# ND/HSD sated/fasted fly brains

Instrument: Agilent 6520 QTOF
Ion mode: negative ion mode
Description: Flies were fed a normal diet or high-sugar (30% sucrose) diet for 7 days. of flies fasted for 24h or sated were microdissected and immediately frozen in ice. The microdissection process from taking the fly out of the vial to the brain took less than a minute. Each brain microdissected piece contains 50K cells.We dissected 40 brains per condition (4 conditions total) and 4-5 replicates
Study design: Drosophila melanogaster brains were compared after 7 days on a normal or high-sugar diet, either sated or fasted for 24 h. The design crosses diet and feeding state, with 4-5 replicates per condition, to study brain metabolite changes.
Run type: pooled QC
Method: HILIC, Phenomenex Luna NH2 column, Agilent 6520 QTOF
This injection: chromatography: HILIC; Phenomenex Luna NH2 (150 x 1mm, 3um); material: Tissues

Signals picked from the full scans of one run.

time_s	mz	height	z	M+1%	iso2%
9	150.934	8.3e2	-	-	-
10	285.099	2.3e3	-	-	-
14	199.169	8.0e2	-	-	-
20	177.040	1.1e3	-	-	-
22	156.946	1.1e3	-	-	-
23	727.993	9.5e2	-	-	-
23	253.020	8.9e2	-	-	-
23	150.936	6.8e2	-	-	-
23	312.903	6.7e2	-	-	-
25	261.058	9.0e2	-	-	-
27	534.806	6.8e2	-	-	-
28	270.882	1.0e3	-	-	-
28	171.101	1.0e3	-	-	-
28	325.019	8.3e2	-	-	-
30	364.889	8.7e2	-	-	-
30	141.017	8.1e2	-	-	-
33	435.082	1.0e3	-	-	-
38	156.948	7.2e2	-	-	-
39	192.903	8.4e2	-	-	-
40	253.018	9.5e2	-	-	-
40	287.910	8.7e2	-	-	-
40	1016.991	6.8e2	-	-	-
41	272.882	9.9e2	-	-	-
41	335.903	9.3e2	-	-	-
41	706.994	6.6e2	-	-	-
43	141.017	7.0e2	-	-	-
45	195.033	9.0e2	-	-	-
47	210.930	2.2e3	-	-	-
48	710.972	6.6e2	-	-	-
49	233.044	1.0e3	-	-	-
50	199.171	7.1e2	-	-	-
52	249.028	1.3e3	-	-	-
53	115.078	7.7e2	-	-	-
54	435.081	1.1e3	-	-	-
54	274.883	7.1e2	-	-	-
55	283.266	1.8e3	-	-	-
56	287.910	7.2e2	-	-	-
57	1016.986	6.8e2	-	-	-
58	214.912	8.6e2	-	-	-
60	249.028	1.5e3	-	-	-
